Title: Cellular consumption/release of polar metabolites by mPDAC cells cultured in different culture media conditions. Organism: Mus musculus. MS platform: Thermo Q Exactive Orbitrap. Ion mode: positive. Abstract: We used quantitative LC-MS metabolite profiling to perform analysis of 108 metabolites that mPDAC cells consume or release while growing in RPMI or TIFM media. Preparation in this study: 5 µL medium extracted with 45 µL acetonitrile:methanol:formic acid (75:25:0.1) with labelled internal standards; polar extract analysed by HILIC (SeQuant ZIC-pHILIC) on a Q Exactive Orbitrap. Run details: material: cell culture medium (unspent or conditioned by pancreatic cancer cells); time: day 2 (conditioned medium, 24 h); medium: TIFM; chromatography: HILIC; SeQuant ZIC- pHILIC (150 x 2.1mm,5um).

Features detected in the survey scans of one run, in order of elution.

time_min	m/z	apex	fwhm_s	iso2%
7.33	238.156	4.1e4	14	-
7.35	172.061	3.4e5	11	-
7.35	218.093	3.0e5	10	-
7.35	194.103	1.2e5	29	-
7.35	159.513	8.6e4	17	-
7.35	227.043	8.2e4	8	-
7.35	151.036	7.2e4	20	-
7.35	212.067	5.5e4	8	-
7.35	181.015	5.1e4	12	-
7.35	208.040	5.1e4	8	-
7.35	553.867	4.6e4	8	-
7.35	118.075	4.5e4	8	-
7.35	79.990	4.4e4	12	-
7.35	243.075	4.1e4	10	-
7.37	196.111	6.5e5	8	-
7.37	292.151	1.5e5	8	-
7.37	245.150	9.0e4	48	-
7.37	165.090	6.1e4	7	-
7.37	276.158	4.9e4	11	-
7.37	114.092	4.9e4	22	-
7.37	153.078	4.7e4	6	-
7.39	178.123	3.2e5	45	-
7.39	209.114	1.5e5	8	-
7.39	167.113	1.2e5	12	-
7.39	268.151	1.1e5	11	-
7.39	223.150	9.7e4	12	-
7.39	302.148	8.7e4	20	-
7.39	226.083	8.4e4	11	-
7.39	444.896	5.5e4	32	-
7.39	192.062	5.5e4	11	-
7.39	225.099	5.0e4	10	-
7.39	369.178	4.9e4	8	-
7.39	570.459	4.5e4	7	-
7.39	186.149	4.3e4	18	-
7.41	138.095	2.1e5	11	-
7.41	172.072	1.2e5	10	-
7.41	199.145	1.0e5	57	-
7.41	179.049	7.8e4	12	-
7.41	424.049	7.1e4	5	-
7.41	395.143	6.4e4	7	-
7.41	237.088	4.7e4	6	-
7.41	167.013	4.6e4	20	-
7.41	182.049	4.5e4	11	-
7.41	258.182	4.4e4	6	-
7.41	148.061	4.1e4	16	-
7.43	161.074	2.0e5	10	-
7.43	183.161	1.0e5	56	-
7.43	134.091	7.2e4	7	-
7.43	277.096	4.1e4	6	-
7.45	174.039	2.8e5	13	-
7.45	179.056	1.3e5	12	-
7.45	161.093	1.1e5	12	-
7.45	301.172	9.5e4	17	-
7.45	255.121	8.6e4	12	-
7.45	156.071	4.9e4	6	-
7.45	596.880	4.5e4	6	-
7.45	260.138	3.9e4	7	-
7.47	184.072	6.0e5	12	-
7.47	261.122	3.7e5	54	-
7.47	302.276	7.6e4	18	-
7.47	391.962	6.7e4	23	-
7.47	215.066	6.2e4	8	-
7.47	283.166	4.7e4	8	-
7.49	137.083	1.5e5	26	-
7.49	228.099	7.3e4	17	-
7.49	150.077	5.2e4	14	-
7.49	232.119	4.5e4	16	-
7.49	401.888	4.3e4	28	-
7.49	332.150	3.8e4	12	-
7.51	157.061	9.9e4	31	-
7.51	136.043	9.0e4	52	-
7.51	181.100	7.8e4	8	-
7.51	168.947	5.8e4	29	-
7.51	177.070	4.2e4	7	-
7.51	474.895	4.0e4	5	-
7.53	104.067	1.2e5	13	-
7.53	169.098	5.5e4	18	-
7.53	231.135	5.3e4	14	-
7.53	578.869	4.7e4	16	-
7.53	216.124	4.2e4	7	-
7.53	256.176	4.0e4	13	-
7.55	130.081	2.3e5	8	-
7.55	130.082	1.4e5	5	-
7.55	162.097	9.1e4	40	-
7.55	321.915	5.5e4	20	-
7.55	294.207	4.2e4	14	-
7.57	283.073	1.9e5	13	-
7.57	145.098	1.7e5	67	-
7.57	236.145	1.2e5	19	-
7.57	335.024	7.2e4	8	-
7.57	198.124	5.6e4	34	-
7.57	228.233	4.6e4	30	-
7.57	452.396	4.2e4	22	-
7.57	213.114	3.8e4	13	-
7.59	264.156	4.6e5	12	-
7.59	243.081	2.4e5	13	-
7.59	129.103	2.2e5	17	-
7.59	212.085	1.9e5	41	-
7.59	247.149	1.5e5	12	-
7.59	316.191	8.6e4	18	-
7.59	242.159	7.3e4	22	-
7.59	286.153	7.1e4	10	-
7.59	269.136	5.6e4	6	-
7.61	118.081	5.0e5	17	-
7.61	118.072	2.1e5	13	-
7.61	178.108	1.4e5	13	-
7.61	424.013	1.3e5	13	-
7.61	118.069	1.1e5	16	-
7.61	238.200	7.0e4	14	-
7.61	107.674	6.9e4	12	-
7.61	346.195	6.7e4	13	-
7.61	208.134	6.6e4	17	-
7.61	276.145	5.4e4	14	-
7.61	268.105	4.4e4	20	-
7.63	170.093	7.5e5	13	-
7.63	84.081	3.3e5	13	-
7.63	195.135	1.8e5	17	-
7.63	262.149	1.6e5	7	-
7.63	159.514	1.3e5	8	-
7.63	138.055	1.3e5	25	-
7.63	177.116	1.1e5	12	-
7.63	182.132	9.9e4	11	-
7.63	295.598	7.3e4	12	-
7.63	147.081	7.1e4	52	-
7.63	156.139	5.6e4	18	-
7.63	231.125	5.4e4	38	-
7.63	202.108	5.3e4	13	-
7.63	115.618	5.0e4	12	-
7.65	118.093	2.5e5	11	-
7.65	193.134	2.5e5	79	-
7.65	196.064	2.4e5	16	-
7.65	212.104	1.9e5	18	-
7.65	341.174	1.6e5	8	-
7.65	131.084	1.5e5	11	-
7.65	368.219	1.2e5	11	-
7.65	243.120	9.9e4	11	-
7.65	378.170	9.0e4	11	-
7.65	865.329	8.6e4	7	-
7.65	106.075	7.7e4	24	-
7.65	106.972	6.9e4	11	-
7.65	75.114	6.0e4	14	-
7.65	648.463	5.9e4	29	-
7.65	165.626	5.2e4	8	-
7.65	297.218	5.2e4	24	-
7.65	411.561	5.1e4	10	-
7.65	103.912	4.9e4	10	-
7.65	107.608	4.6e4	17	-
7.65	149.060	4.2e4	28	-
7.65	201.666	3.8e4	13	-
7.67	130.082	3.3e5	10	-
7.67	294.600	3.1e5	13	-
7.67	588.192	3.0e5	14	-
7.67	212.106	2.3e5	19	-
7.67	185.129	1.6e5	68	-
7.67	265.102	1.5e5	14	-
7.67	295.130	1.5e5	13	-
7.67	228.124	9.3e4	56	-
7.67	161.097	9.3e4	61	-
7.67	96.081	8.6e4	11	-
7.67	227.115	7.9e4	17	-
7.67	180.103	7.5e4	28	-
7.67	187.108	7.0e4	50	-
7.67	119.329	5.5e4	18	-
7.67	74.060	5.1e4	14	-
7.67	281.170	5.0e4	24	-
7.67	133.073	4.6e4	19	-
7.67	320.607	4.5e4	10	-
7.67	89.217	4.5e4	8	-
7.67	141.667	3.8e4	7	-
7.69	329.175	5.3e5	11	-
7.69	158.154	4.5e5	52	-
7.69	261.145	4.3e5	13	-
7.69	277.200	2.2e5	93	-
7.69	212.085	2.2e5	17	-
7.69	638.075	1.3e5	7	-
7.69	112.087	1.2e5	23	-
7.69	273.101	1.2e5	8	-
7.69	254.125	1.2e5	13	-
7.69	164.130	1.2e5	10	-
7.69	130.100	1.1e5	11	-
7.69	195.089	1.1e5	22	-
7.69	159.519	9.1e4	8	-
7.69	172.153	7.8e4	52	-
7.69	215.103	7.8e4	30	-
7.69	662.518	7.8e4	6	-
7.69	173.093	7.1e4	24	-
7.69	616.177	7.1e4	8	-
7.69	103.956	6.9e4	34	-
7.69	339.177	6.8e4	12	-
7.69	262.125	6.4e4	28	-
7.69	212.065	5.8e4	16	-
7.69	212.124	5.8e4	10	-
7.69	257.223	5.7e4	10	-
7.69	503.407	5.6e4	8	-
7.69	162.562	5.1e4	12	-
7.69	134.118	4.7e4	23	-
7.69	506.438	4.6e4	11	-
7.69	328.219	4.5e4	14	-
7.71	356.219	5.5e5	14	-
7.71	144.102	5.0e5	16	-
